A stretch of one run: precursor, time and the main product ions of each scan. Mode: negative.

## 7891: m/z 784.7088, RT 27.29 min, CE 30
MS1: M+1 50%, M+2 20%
BEGIN PEAKS
738.701	1.00
411.384	0.90
466.427	0.55
454.427	0.54
295.265	0.20
365.379	0.13
71.090	0.10
281.248	0.07
355.221	0.07
754.686	0.07
410.399	0.07
284.050	0.06
344.318	0.06
499.162	0.06
END PEAKS

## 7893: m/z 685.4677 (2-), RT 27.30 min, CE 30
BEGIN PEAKS
253.217	1.00
281.249	0.31
152.997	0.12
254.221	0.10
389.211	0.07
97.263	0.03
282.252	0.03
97.260	0.02
END PEAKS

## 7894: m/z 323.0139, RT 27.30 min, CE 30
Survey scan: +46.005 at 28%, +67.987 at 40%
BEGIN PEAKS
219.005	1.00
198.999	0.96
69.059	0.72
69.057	0.23
192.990	0.21
323.014	0.19
282.981	0.16
283.001	0.14
214.994	0.12
239.011	0.11
61.995	0.10
319.070	0.10
130.045	0.09
61.988	0.09
END PEAKS

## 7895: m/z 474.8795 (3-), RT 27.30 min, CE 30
BEGIN PEAKS
1224.371	1.00
208.939	0.89
288.780	0.86
580.246	0.85
515.488	0.84
349.992	0.83
105.978	0.83
103.519	0.78
170.705	0.77
162.874	0.76
281.917	0.75
158.571	0.74
107.541	0.69
END PEAKS

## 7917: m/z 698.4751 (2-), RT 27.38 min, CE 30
BEGIN PEAKS
253.218	1.00
281.249	0.73
279.233	0.61
152.997	0.22
97.262	0.12
389.210	0.09
282.252	0.08
280.236	0.07
254.221	0.07
227.202	0.03
415.226	0.03
END PEAKS

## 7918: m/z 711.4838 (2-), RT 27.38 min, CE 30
BEGIN PEAKS
279.233	1.00
253.217	0.59
281.249	0.57
152.997	0.22
280.236	0.13
282.252	0.09
254.221	0.08
415.226	0.07
389.210	0.04
END PEAKS

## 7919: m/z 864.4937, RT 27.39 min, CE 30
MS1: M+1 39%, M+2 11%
BEGIN PEAKS
776.135	1.00
470.202	1.00
256.230	0.95
492.321	0.94
245.169	0.93
574.888	0.92
82.024	0.87
517.569	0.87
200.040	0.84
485.945	0.83
93.893	0.82
391.018	0.81
114.064	0.79
254.921	0.78
END PEAKS

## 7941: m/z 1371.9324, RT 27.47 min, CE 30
BEGIN PEAKS
253.218	1.00
152.997	0.73
279.233	0.54
281.249	0.30
227.202	0.26
255.233	0.21
389.210	0.18
415.227	0.11
407.221	0.07
363.194	0.07
391.225	0.06
433.235	0.05
96.971	0.05
END PEAKS

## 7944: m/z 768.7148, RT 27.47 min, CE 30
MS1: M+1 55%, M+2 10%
BEGIN PEAKS
438.432	1.00
450.432	0.93
395.390	0.87
295.265	0.79
722.703	0.43
61.988	0.20
744.893	0.13
606.283	0.12
320.951	0.12
757.266	0.11
84.968	0.11
127.005	0.10
END PEAKS

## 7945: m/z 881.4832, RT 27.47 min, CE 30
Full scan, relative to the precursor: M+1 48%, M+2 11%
BEGIN PEAKS
61.988	1.00
482.691	0.02
END PEAKS

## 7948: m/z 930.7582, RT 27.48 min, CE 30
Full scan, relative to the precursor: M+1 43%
BEGIN PEAKS
421.405	1.00
395.390	0.39
393.375	0.29
281.249	0.08
466.331	0.06
496.474	0.05
265.175	0.05
474.335	0.04
677.829	0.04
881.458	0.04
878.892	0.04
665.810	0.04
711.008	0.04
197.120	0.03
END PEAKS

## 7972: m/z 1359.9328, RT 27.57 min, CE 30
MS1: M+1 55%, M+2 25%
BEGIN PEAKS
253.217	1.00
152.997	0.78
281.249	0.44
267.233	0.33
241.218	0.32
227.202	0.27
389.210	0.19
255.233	0.11
279.233	0.08
363.195	0.08
395.220	0.06
377.210	0.04
254.221	0.04
403.226	0.03
END PEAKS

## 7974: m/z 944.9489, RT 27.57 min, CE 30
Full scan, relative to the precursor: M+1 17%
BEGIN PEAKS
168.990	1.00
281.249	0.95
558.434	0.60
248.971	0.60
331.654	0.59
266.738	0.57
554.117	0.57
100.040	0.56
108.143	0.55
544.963	0.54
173.951	0.54
646.805	0.53
415.214	0.52
311.826	0.51
END PEAKS

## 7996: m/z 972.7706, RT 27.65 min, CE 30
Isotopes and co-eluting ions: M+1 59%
BEGIN PEAKS
281.249	1.00
423.421	0.48
421.406	0.21
449.437	0.13
283.264	0.06
395.389	0.06
255.234	0.04
309.280	0.04
593.698	0.04
81.935	0.04
844.008	0.04
396.789	0.04
227.855	0.04
676.325	0.04
END PEAKS

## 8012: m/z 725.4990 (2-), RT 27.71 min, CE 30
BEGIN PEAKS
281.249	1.00
279.233	0.84
152.997	0.19
282.252	0.15
280.236	0.11
415.226	0.08
253.217	0.04
307.265	0.03
417.242	0.02
END PEAKS

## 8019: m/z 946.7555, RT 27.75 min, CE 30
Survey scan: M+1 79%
BEGIN PEAKS
423.421	1.00
255.233	0.86
395.390	0.48
283.264	0.23
905.412	0.09
140.102	0.08
875.895	0.07
841.101	0.07
709.914	0.07
699.594	0.06
891.358	0.06
225.279	0.06
137.904	0.06
600.482	0.06
END PEAKS

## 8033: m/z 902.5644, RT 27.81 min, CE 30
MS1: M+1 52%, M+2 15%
BEGIN PEAKS
625.173	1.00
272.091	1.00
534.231	0.90
587.831	0.87
732.994	0.85
101.915	0.82
136.068	0.80
268.257	0.79
74.073	0.78
111.980	0.77
END PEAKS

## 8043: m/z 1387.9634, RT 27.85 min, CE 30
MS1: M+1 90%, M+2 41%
BEGIN PEAKS
152.997	1.00
281.249	0.93
253.217	0.85
241.218	0.46
267.233	0.32
255.233	0.26
227.202	0.20
389.210	0.17
377.210	0.12
417.241	0.09
96.971	0.09
407.221	0.08
395.220	0.07
391.226	0.07
END PEAKS

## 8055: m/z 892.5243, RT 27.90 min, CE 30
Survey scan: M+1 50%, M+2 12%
BEGIN PEAKS
768.961	1.00
93.021	0.98
626.327	0.88
273.745	0.87
188.915	0.74
END PEAKS

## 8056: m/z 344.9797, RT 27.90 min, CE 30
BEGIN PEAKS
280.983	1.00
87.009	0.46
112.987	0.14
221.003	0.09
304.982	0.09
267.858	0.08
183.017	0.08
87.937	0.08
81.904	0.07
326.148	0.07
82.106	0.06
62.969	0.06
END PEAKS

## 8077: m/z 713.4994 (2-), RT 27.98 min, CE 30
BEGIN PEAKS
281.249	1.00
253.218	0.19
255.233	0.18
279.233	0.18
152.997	0.17
282.252	0.16
389.210	0.04
417.242	0.03
256.237	0.03
280.237	0.03
415.226	0.03
391.226	0.03
END PEAKS

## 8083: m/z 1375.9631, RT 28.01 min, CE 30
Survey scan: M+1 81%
BEGIN PEAKS
255.233	1.00
281.249	0.81
152.997	0.79
227.202	0.53
391.226	0.21
253.217	0.16
363.195	0.12
409.237	0.10
417.242	0.08
381.205	0.08
645.453	0.04
96.971	0.04
389.210	0.04
282.252	0.04
END PEAKS

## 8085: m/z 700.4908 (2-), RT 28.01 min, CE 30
BEGIN PEAKS
281.249	1.00
253.218	0.47
255.233	0.46
152.997	0.19
282.252	0.11
97.262	0.07
256.237	0.03
391.226	0.03
END PEAKS

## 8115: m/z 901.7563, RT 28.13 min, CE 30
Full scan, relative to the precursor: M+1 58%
BEGIN PEAKS
647.489	1.00
534.521	0.98
311.780	0.96
702.379	0.85
204.097	0.83
END PEAKS

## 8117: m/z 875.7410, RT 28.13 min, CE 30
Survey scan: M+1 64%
BEGIN PEAKS
745.550	1.00
227.738	0.92
794.886	0.91
442.418	0.89
219.201	0.88
309.884	0.84
529.621	0.83
190.790	0.83
312.698	0.83
363.231	0.81
72.091	0.75
133.845	0.75
END PEAKS

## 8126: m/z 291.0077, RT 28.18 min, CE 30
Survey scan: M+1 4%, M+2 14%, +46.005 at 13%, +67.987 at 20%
BEGIN PEAKS
186.999	1.00
207.006	0.57
112.987	0.21
210.983	0.09
230.989	0.09
227.012	0.08
250.994	0.07
68.996	0.06
100.041	0.06
291.006	0.05
270.982	0.05
248.936	0.04
164.177	0.04
203.993	0.04
END PEAKS

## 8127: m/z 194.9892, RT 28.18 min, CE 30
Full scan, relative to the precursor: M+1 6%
BEGIN PEAKS
130.994	1.00
194.989	0.02
END PEAKS

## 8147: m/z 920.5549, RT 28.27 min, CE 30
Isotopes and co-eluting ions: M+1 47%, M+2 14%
BEGIN PEAKS
228.154	1.00
191.926	0.85
661.694	0.85
488.961	0.80
616.466	0.79
568.940	0.78
584.875	0.76
102.017	0.75
248.828	0.73
81.962	0.72
131.981	0.71
107.874	0.70
193.815	0.64
END PEAKS

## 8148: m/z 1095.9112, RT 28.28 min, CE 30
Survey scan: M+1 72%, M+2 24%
BEGIN PEAKS
779.649	1.00
168.044	0.82
255.233	0.69
753.634	0.68
281.249	0.56
751.617	0.41
283.264	0.36
78.959	0.30
1035.886	0.28
228.177	0.06
563.497	0.05
875.819	0.05
1036.889	0.05
699.670	0.05
END PEAKS

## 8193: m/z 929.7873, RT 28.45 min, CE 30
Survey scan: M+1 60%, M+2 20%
BEGIN PEAKS
859.825	1.00
609.209	0.94
476.861	0.89
844.365	0.86
919.945	0.86
150.102	0.72
END PEAKS

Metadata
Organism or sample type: Homo sapiens
Acquired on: Thermo Q Exactive Orbitrap
Extract: methanol/MTBE/water lipid extraction (upper MTBE phase)
Strain: MiaPaCa-2
Material: pancreatic cancer cells
Sample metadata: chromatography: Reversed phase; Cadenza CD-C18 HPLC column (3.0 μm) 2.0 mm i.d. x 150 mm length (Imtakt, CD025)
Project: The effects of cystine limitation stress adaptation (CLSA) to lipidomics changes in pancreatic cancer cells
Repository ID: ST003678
